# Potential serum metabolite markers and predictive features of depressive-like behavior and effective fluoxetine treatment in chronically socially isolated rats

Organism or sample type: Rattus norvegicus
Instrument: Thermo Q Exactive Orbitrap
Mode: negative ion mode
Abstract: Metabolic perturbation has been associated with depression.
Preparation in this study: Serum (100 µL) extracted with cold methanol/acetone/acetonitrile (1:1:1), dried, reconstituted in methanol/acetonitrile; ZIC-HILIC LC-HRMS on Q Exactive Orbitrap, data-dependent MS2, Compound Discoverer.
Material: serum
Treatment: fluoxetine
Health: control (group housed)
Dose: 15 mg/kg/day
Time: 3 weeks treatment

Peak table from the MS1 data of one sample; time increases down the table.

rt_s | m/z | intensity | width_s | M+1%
419 | 428.9590 | 8.9e4 | 14 | -
419 | 762.5085 | 5.1e4 | 10 | 46
419 | 268.0375 | 4.0e4 | 14 | -
419 | 254.0725 | 3.5e4 | 17 | -
419 | 98.5098 | 3.1e4 | 14 | -
419 | 138.8613 | 2.0e4 | 20 | -
419 | 194.9974 | 1.8e4 | 14 | -
419 | 236.1057 | 1.5e4 | 24 | -
422 | 738.5085 | 2.5e5 | 14 | -
422 | 871.5349 | 1.1e5 | 14 | 42
422 | 752.5564 | 7.8e4 | 20 | 38
422 | 780.5889 | 6.6e4 | 20 | 26
422 | 95.2835 | 5.6e4 | 17 | -
422 | 509.2885 | 5.6e4 | 17 | -
422 | 724.5255 | 5.5e4 | 17 | -
422 | 881.5177 | 3.3e4 | 14 | -
422 | 726.5430 | 3.2e4 | 13 | -
422 | 299.0774 | 3.1e4 | 14 | -
422 | 165.0202 | 2.9e4 | 40 | -
422 | 808.6195 | 1.8e4 | 20 | -
422 | 98.9078 | 1.7e4 | 30 | -
422 | 138.0572 | 1.2e4 | 30 | -
426 | 742.5397 | 5.3e5 | 10 | 48
426 | 740.5226 | 1.2e5 | 13 | -
426 | 530.2790 | 8.1e4 | 13 | -
426 | 507.2726 | 8.1e4 | 13 | -
426 | 332.0444 | 6.9e4 | 10 | -
426 | 782.5345 | 3.4e4 | 37 | 48
429 | 714.5086 | 2.4e5 | 13 | -
429 | 263.0229 | 2.1e5 | 13 | -
429 | 716.5234 | 1.0e5 | 10 | -
429 | 246.1097 | 7.4e4 | 13 | -
429 | 483.2725 | 5.4e4 | 13 | -
429 | 225.0701 | 4.7e4 | 13 | -
429 | 294.0650 | 3.9e4 | 13 | -
429 | 728.5599 | 2.9e4 | 17 | 39
429 | 756.5910 | 2.8e4 | 13 | -
429 | 118.0523 | 1.1e4 | 23 | -
429 | 223.0286 | 1.0e4 | 24 | -
432 | 361.0646 | 1.8e5 | 13 | -
432 | 873.5132 | 1.7e5 | 17 | 59
432 | 807.5036 | 1.3e5 | 13 | 44
432 | 277.1556 | 1.2e5 | 13 | -
432 | 89.0481 | 5.4e4 | 47 | -
432 | 847.5349 | 3.9e4 | 17 | 62
432 | 92.6167 | 3.2e4 | 13 | -
432 | 754.5032 | 2.7e4 | 13 | -
432 | 283.0781 | 2.5e4 | 27 | -
432 | 821.5185 | 1.9e4 | 13 | -
432 | 730.5743 | 1.9e4 | 13 | -
432 | 194.0829 | 1.6e4 | 40 | -
432 | 212.0418 | 1.5e4 | 40 | -
432 | 95.7315 | 1.4e4 | 13 | -
432 | 218.0675 | 1.3e4 | 20 | -
432 | 185.1190 | 1.3e4 | 40 | -
432 | 156.0677 | 8.5e3 | 23 | -
436 | 338.0881 | 3.6e5 | 17 | 16
436 | 147.0310 | 3.2e5 | 27 | -
436 | 75.0090 | 1.9e5 | 17 | -
436 | 264.0546 | 1.3e5 | 17 | -
436 | 195.0516 | 8.0e4 | 27 | -
436 | 549.1611 | 7.4e4 | 17 | -
436 | 169.0186 | 6.7e4 | 13 | -
436 | 809.5178 | 6.6e4 | 17 | -
436 | 168.9821 | 6.0e4 | 27 | -
436 | 877.5451 | 5.5e4 | 13 | 61
436 | 849.5136 | 5.5e4 | 13 | -
436 | 185.0230 | 3.3e4 | 17 | -
436 | 209.0133 | 3.2e4 | 13 | -
436 | 798.5296 | 3.2e4 | 10 | -
436 | 171.9479 | 2.7e4 | 40 | -
436 | 232.9318 | 1.9e4 | 30 | -
436 | 796.5128 | 1.8e4 | 20 | -
436 | 758.6070 | 1.6e4 | 20 | -
436 | 187.0983 | 1.6e4 | 163 | -
436 | 460.1607 | 1.6e4 | 17 | -
436 | 305.0812 | 1.4e4 | 17 | -
436 | 173.9634 | 8.7e3 | 23 | -
436 | 119.0264 | 8.6e3 | 37 | -
436 | 153.0317 | 8.4e3 | 17 | -
436 | 113.0370 | 8.3e3 | 13 | -
439 | 310.0965 | 5.1e5 | 17 | 11
439 | 258.0079 | 5.1e5 | 10 | -
439 | 94.9816 | 2.7e5 | 13 | -
439 | 248.0801 | 2.3e5 | 17 | 24
439 | 497.1671 | 1.5e5 | 17 | 26
439 | 249.0075 | 1.1e5 | 13 | -
439 | 252.0548 | 1.0e5 | 13 | -
439 | 316.1099 | 8.6e4 | 13 | -
439 | 220.9843 | 6.9e4 | 17 | -
439 | 373.0920 | 6.7e4 | 13 | -
439 | 377.0699 | 5.9e4 | 13 | -
439 | 190.0552 | 5.6e4 | 13 | -
439 | 255.0879 | 2.6e4 | 10 | -
439 | 115.0221 | 2.5e4 | 27 | -
439 | 362.0883 | 1.8e4 | 17 | -
439 | 89.0433 | 1.6e4 | 27 | -
442 | 133.0155 | 5.2e5 | 53 | -
442 | 119.0362 | 3.7e5 | 47 | -
442 | 126.9372 | 3.4e5 | 47 | -
442 | 243.1714 | 1.7e5 | 13 | -
442 | 242.0521 | 9.5e4 | 27 | 26
442 | 530.2789 | 7.2e4 | 10 | -
442 | 228.0104 | 3.9e4 | 13 | -
442 | 241.0726 | 3.2e4 | 13 | -
442 | 248.9219 | 1.8e4 | 27 | -
442 | 256.0596 | 1.6e4 | 17 | -
442 | 170.8342 | 1.3e4 | 13 | -
446 | 103.0411 | 3.4e5 | 27 | -
446 | 197.8086 | 2.9e5 | 17 | -
446 | 195.8115 | 2.2e5 | 17 | -
446 | 222.0810 | 1.8e5 | 13 | -
446 | 134.8663 | 1.8e5 | 70 | -
446 | 164.0398 | 1.5e5 | 13 | -
446 | 199.8057 | 1.2e5 | 17 | -
446 | 215.0334 | 1.1e5 | 20 | -
446 | 155.8753 | 1.0e5 | 27 | -
446 | 477.1217 | 8.9e4 | 13 | -
446 | 187.8617 | 5.9e4 | 13 | -
446 | 157.8732 | 5.4e4 | 27 | -
446 | 411.1269 | 4.4e4 | 13 | -
446 | 189.8589 | 4.2e4 | 13 | -
446 | 217.0301 | 4.0e4 | 20 | -
446 | 255.8221 | 3.0e4 | 13 | -
446 | 831.5024 | 2.9e4 | 30 | -
446 | 201.8028 | 2.6e4 | 17 | -
446 | 257.8192 | 2.5e4 | 13 | -
446 | 141.8691 | 2.3e4 | 13 | -
446 | 143.8663 | 1.4e4 | 13 | -
446 | 186.9152 | 1.3e4 | 37 | -
446 | 115.0162 | 1.3e4 | 27 | -
446 | 277.0734 | 1.2e4 | 17 | -
446 | 159.8705 | 1.1e4 | 20 | -
449 | 431.0982 | 3.0e5 | 10 | -
449 | 231.9319 | 1.6e5 | 70 | -
449 | 522.3197 | 1.0e5 | 13 | -
449 | 89.0030 | 7.7e4 | 30 | -
449 | 162.0419 | 6.9e4 | 20 | -
449 | 127.0889 | 6.5e4 | 20 | -
449 | 188.0937 | 5.2e4 | 17 | -
449 | 144.1041 | 4.8e4 | 17 | -
449 | 164.8370 | 4.6e4 | 13 | -
449 | 808.5131 | 4.0e4 | 13 | -
449 | 157.0126 | 3.1e4 | 23 | -
449 | 124.0085 | 2.6e4 | 30 | -
449 | 269.0878 | 2.6e4 | 27 | -
449 | 239.0652 | 2.0e4 | 13 | -
449 | 146.9245 | 1.6e4 | 20 | -
449 | 217.0833 | 1.3e4 | 13 | -
449 | 144.9605 | 1.2e4 | 27 | -
452 | 482.2944 | 4.5e5 | 13 | -
452 | 810.5294 | 3.6e5 | 13 | 49
452 | 412.9641 | 2.9e5 | 13 | -
452 | 166.0010 | 2.8e5 | 13 | 19
452 | 206.9769 | 2.5e5 | 13 | -
452 | 419.1346 | 2.3e5 | 13 | -
452 | 252.0429 | 1.5e5 | 13 | -
452 | 206.7897 | 1.5e5 | 13 | -
452 | 66.0097 | 1.1e5 | 73 | -
452 | 287.6116 | 1.1e5 | 17 | -
452 | 333.0075 | 1.0e5 | 13 | -
452 | 71.0139 | 1.0e5 | 70 | -
452 | 265.0927 | 7.8e4 | 23 | -
452 | 93.0101 | 4.8e4 | 43 | -
452 | 135.0311 | 2.7e4 | 43 | -
452 | 175.0732 | 1.9e4 | 30 | -
452 | 89.0399 | 1.5e4 | 44 | -
452 | 68.9957 | 1.3e4 | 64 | -
452 | 826.5607 | 1.2e4 | 17 | -
456 | 250.7389 | 4.3e5 | 20 | -
456 | 285.7075 | 3.2e5 | 20 | -
456 | 207.0515 | 3.1e5 | 47 | 9
456 | 252.7367 | 2.8e5 | 20 | -
456 | 287.7052 | 2.7e5 | 10 | -
456 | 248.7410 | 1.7e5 | 20 | -
456 | 254.7341 | 6.8e4 | 16 | -
456 | 435.2521 | 5.6e4 | 23 | -
456 | 420.0121 | 5.5e4 | 10 | -
456 | 345.0189 | 5.4e4 | 16 | -
456 | 347.0167 | 4.4e4 | 20 | -
459 | 178.8450 | 1.6e5 | 20 | -
459 | 288.9750 | 9.3e4 | 20 | -
459 | 80.9144 | 8.3e4 | 16 | -
459 | 126.0320 | 8.2e4 | 16 | -
459 | 286.9771 | 7.9e4 | 20 | -
459 | 265.8521 | 6.9e4 | 20 | -
459 | 89.0020 | 5.4e4 | 33 | -
459 | 390.0224 | 5.4e4 | 16 | -
459 | 236.0567 | 5.3e4 | 20 | -
459 | 251.0037 | 4.2e4 | 16 | -
459 | 501.0589 | 3.9e4 | 13 | -
459 | 159.0421 | 3.0e4 | 23 | -
459 | 324.1124 | 2.4e4 | 26 | -
459 | 198.9618 | 2.1e4 | 13 | -
462 | 182.8256 | 5.6e5 | 13 | -
462 | 220.7672 | 4.0e5 | 20 | -
462 | 433.2359 | 4.0e5 | 23 | 26
462 | 126.9235 | 3.4e5 | 10 | -
462 | 537.1617 | 3.2e5 | 13 | -
462 | 304.6801 | 3.1e5 | 16 | -
462 | 539.1594 | 3.0e5 | 13 | 29
462 | 184.8236 | 2.7e5 | 13 | -
462 | 180.8279 | 2.7e5 | 13 | -
462 | 513.1618 | 2.4e5 | 13 | -
462 | 515.1597 | 2.1e5 | 13 | 27
462 | 306.6780 | 2.1e5 | 16 | -
462 | 226.7615 | 1.6e5 | 20 | -
462 | 387.6710 | 1.5e5 | 13 | -
462 | 393.6641 | 1.2e5 | 10 | -
462 | 249.0076 | 1.2e5 | 13 | -
462 | 184.9462 | 1.0e5 | 20 | -
462 | 303.6810 | 9.9e4 | 16 | -
462 | 186.9442 | 9.9e4 | 20 | -
462 | 489.1620 | 7.7e4 | 13 | -
462 | 78.9004 | 7.2e4 | 13 | -
462 | 230.9699 | 6.6e4 | 20 | -
462 | 436.0434 | 6.1e4 | 13 | -
462 | 392.0207 | 5.8e4 | 16 | -
462 | 347.7167 | 5.6e4 | 13 | -
462 | 161.0101 | 5.5e4 | 47 | -
462 | 253.0018 | 5.4e4 | 16 | -
462 | 343.7213 | 5.4e4 | 13 | -
462 | 491.1598 | 4.9e4 | 13 | -
462 | 354.1193 | 4.8e4 | 10 | -
462 | 422.9935 | 4.5e4 | 13 | -
462 | 146.9074 | 4.5e4 | 13 | -
462 | 374.0638 | 3.1e4 | 13 | -
462 | 301.7704 | 3.1e4 | 16 | -
462 | 173.0099 | 2.3e4 | 27 | -
462 | 152.9958 | 2.2e4 | 23 | -
462 | 118.0173 | 2.0e4 | 66 | -
462 | 74.1732 | 1.6e4 | 13 | -
462 | 78.9575 | 1.3e4 | 27 | -
465 | 449.0088 | 5.4e5 | 10 | -
465 | 451.0065 | 4.8e5 | 10 | -
465 | 389.6686 | 4.5e5 | 10 | -
465 | 272.8242 | 4.5e5 | 10 | -
465 | 278.8179 | 4.3e5 | 10 | -
465 | 391.6665 | 3.8e5 | 13 | -
465 | 124.9256 | 3.7e5 | 17 | -
465 | 261.0073 | 3.1e5 | 10 | -
465 | 258.9821 | 2.9e5 | 20 | 5
465 | 369.0825 | 2.8e5 | 13 | -
465 | 302.6822 | 2.4e5 | 16 | -
465 | 288.6194 | 1.8e5 | 33 | 32
465 | 180.8429 | 1.7e5 | 20 | -
465 | 578.2463 | 1.3e5 | 17 | -
465 | 290.6951 | 1.1e5 | 13 | -
465 | 272.9980 | 1.1e5 | 10 | -
465 | 409.2360 | 9.9e4 | 23 | 18
465 | 231.0624 | 9.4e4 | 13 | -
465 | 267.8503 | 8.7e4 | 20 | -
465 | 228.9720 | 6.8e4 | 20 | -
465 | 345.7188 | 5.5e4 | 16 | -
465 | 305.6793 | 5.5e4 | 16 | -
465 | 204.0518 | 4.9e4 | 17 | -
465 | 89.0158 | 4.1e4 | 40 | -
465 | 100.0049 | 3.8e4 | 60 | -
465 | 319.7809 | 2.4e4 | 13 | -
465 | 407.2203 | 2.0e4 | 17 | -
465 | 110.0009 | 1.9e4 | 272 | -
465 | 372.0662 | 1.8e4 | 13 | -
469 | 287.7052 | 2.8e5 | 10 | -
469 | 308.0775 | 1.7e5 | 10 | -
469 | 283.7097 | 1.5e5 | 20 | -
469 | 257.0780 | 1.5e5 | 13 | -
469 | 71.0139 | 1.0e5 | 23 | -
469 | 201.8224 | 8.5e4 | 23 | -
469 | 199.8243 | 5.9e4 | 26 | -
472 | 170.9978 | 3.6e5 | 20 | -
472 | 365.1353 | 1.9e5 | 10 | -
472 | 496.2734 | 1.8e5 | 10 | -
472 | 287.0077 | 1.5e5 | 17 | -
472 | 89.0470 | 7.3e4 | 100 | -
472 | 194.9975 | 4.7e4 | 23 | -
472 | 207.9946 | 2.9e4 | 17 | -
472 | 127.0413 | 1.4e4 | 77 | -
476 | 152.0033 | 4.4e5 | 17 | -
476 | 262.1295 | 3.0e5 | 13 | -
476 | 178.8161 | 2.5e5 | 17 | -
476 | 144.1041 | 2.4e5 | 13 | -
476 | 188.0935 | 2.1e5 | 10 | -
476 | 176.8182 | 1.5e5 | 20 | -
476 | 73.0296 | 1.1e5 | 17 | -
476 | 193.0360 | 5.6e4 | 10 | -
476 | 553.1020 | 5.0e4 | 13 | -
476 | 203.0376 | 2.8e4 | 23 | -
476 | 68.9957 | 1.5e4 | 20 | -
479 | 524.2780 | 3.4e5 | 10 | -
479 | 526.2939 | 2.1e5 | 10 | -
479 | 528.3094 | 2.0e5 | 10 | -
479 | 106.9820 | 1.5e5 | 13 | -
479 | 494.3252 | 1.2e5 | 13 | -
479 | 274.0026 | 1.2e5 | 17 | -
479 | 125.9922 | 8.8e4 | 13 | -
479 | 508.3407 | 8.7e4 | 13 | -
479 | 645.3047 | 5.5e4 | 10 | -
479 | 79.9575 | 5.2e4 | 13 | -
479 | 387.2863 | 4.9e4 | 10 | -
479 | 204.1245 | 4.4e4 | 10 | -
479 | 94.9816 | 3.7e4 | 13 | -
479 | 151.0410 | 3.6e4 | 23 | -
479 | 430.0315 | 1.3e4 | 20 | -
482 | 266.0881 | 5.3e5 | 13 | 10
482 | 239.0775 | 3.4e5 | 13 | -
482 | 86.0002 | 2.9e5 | 70 | -
482 | 101.0254 | 2.4e5 | 20 | -
482 | 75.0089 | 2.2e5 | 50 | -
482 | 258.0566 | 2.1e5 | 10 | -
482 | 300.0087 | 1.6e5 | 10 | -
482 | 220.0830 | 1.6e5 | 17 | -
482 | 310.1143 | 8.9e4 | 13 | -
482 | 120.9025 | 7.0e4 | 27 | -
482 | 255.2328 | 6.5e4 | 13 | -
482 | 230.9971 | 5.6e4 | 20 | -
482 | 162.8950 | 5.0e4 | 23 | -
482 | 89.0034 | 5.0e4 | 20 | -
482 | 135.9721 | 4.8e4 | 30 | -
482 | 84.9911 | 4.7e4 | 70 | -
482 | 89.0335 | 3.8e4 | 70 | -
482 | 232.9317 | 3.7e4 | 27 | -
482 | 110.0260 | 3.6e4 | 17 | -
482 | 122.9771 | 3.6e4 | 17 | -
482 | 240.9791 | 3.6e4 | 17 | -
482 | 265.1477 | 3.0e4 | 17 | -
482 | 115.0220 | 2.7e4 | 17 | -
482 | 165.0202 | 2.7e4 | 20 | -
482 | 89.0420 | 2.2e4 | 17 | -
482 | 164.8919 | 2.0e4 | 20 | -
482 | 142.0520 | 1.9e4 | 23 | -
482 | 100.0413 | 1.9e4 | 17 | -
482 | 205.0722 | 1.7e4 | 20 | -
482 | 82.9464 | 1.6e4 | 56 | -
482 | 229.9374 | 1.5e4 | 17 | -
482 | 233.1548 | 1.5e4 | 23 | -
482 | 150.9925 | 1.3e4 | 20 | -
482 | 157.0516 | 1.3e4 | 23 | -
482 | 150.0319 | 1.2e4 | 27 | -
482 | 109.0421 | 1.1e4 | 20 | -
486 | 597.3046 | 5.3e5 | 10 | 31
486 | 132.8690 | 4.7e5 | 17 | -
486 | 304.0131 | 3.8e5 | 17 | -
486 | 231.9319 | 3.6e5 | 23 | -
486 | 265.0928 | 3.0e5 | 17 | 10
486 | 134.8662 | 2.8e5 | 17 | -
486 | 450.2626 | 2.8e5 | 10 | -
486 | 585.3045 | 2.7e5 | 10 | -
486 | 129.0570 | 2.5e5 | 53 | -
486 | 144.0313 | 2.2e5 | 17 | -
486 | 242.0521 | 1.9e5 | 17 | -
486 | 155.8752 | 1.7e5 | 20 | -
486 | 160.0415 | 1.7e5 | 13 | -
486 | 178.8813 | 1.6e5 | 17 | -
486 | 136.8643 | 1.3e5 | 17 | -
486 | 73.9707 | 8.2e4 | 70 | -
486 | 89.0473 | 8.1e4 | 17 | -
486 | 167.0028 | 7.9e4 | 13 | -
486 | 121.0308 | 7.5e4 | 33 | -
486 | 157.8730 | 7.2e4 | 20 | -
486 | 162.9834 | 6.5e4 | 23 | -
486 | 138.0320 | 6.0e4 | 23 | -
486 | 180.8798 | 5.7e4 | 33 | -
486 | 160.8980 | 5.7e4 | 30 | -
486 | 221.0127 | 5.6e4 | 17 | -
486 | 313.0928 | 5.4e4 | 20 | -
486 | 187.9426 | 4.9e4 | 23 | -
486 | 199.0731 | 4.6e4 | 17 | -
486 | 138.0208 | 4.5e4 | 23 | -
486 | 92.0076 | 4.4e4 | 139 | -
486 | 192.9294 | 3.8e4 | 34 | -
486 | 229.9526 | 3.7e4 | 10 | -
486 | 157.0154 | 3.5e4 | 20 | -
486 | 399.0682 | 2.8e4 | 13 | -
486 | 89.0070 | 2.4e4 | 17 | -
486 | 113.9902 | 2.4e4 | 67 | -
486 | 295.6089 | 2.3e4 | 10 | -
486 | 102.9499 | 2.3e4 | 60 | -
486 | 325.1840 | 1.9e4 | 17 | -
486 | 138.8614 | 1.9e4 | 17 | -
486 | 194.0827 | 1.6e4 | 37 | -
486 | 211.0367 | 1.4e4 | 20 | -
486 | 194.9249 | 1.4e4 | 40 | -
486 | 119.0264 | 1.4e4 | 30 | -
486 | 69.0094 | 1.3e4 | 24 | -
486 | 89.0109 | 1.3e4 | 23 | -
486 | 115.0162 | 1.3e4 | 17 | -
486 | 117.9300 | 1.1e4 | 24 | -
489 | 215.0334 | 4.0e5 | 17 | -
489 | 103.0411 | 3.8e5 | 43 | -
489 | 217.0301 | 1.5e5 | 17 | -
489 | 146.9397 | 8.6e4 | 33 | -
489 | 635.2839 | 4.8e4 | 17 | -
489 | 146.0469 | 3.5e4 | 10 | -
489 | 163.9093 | 3.5e4 | 23 | -
489 | 188.9500 | 2.3e4 | 44 | -
489 | 171.0421 | 2.1e4 | 14 | -
489 | 82.0302 | 1.9e4 | 23 | -
489 | 144.9605 | 1.9e4 | 40 | -
489 | 146.9246 | 1.8e4 | 30 | -
492 | 858.5499 | 4.8e4 | 10 | -
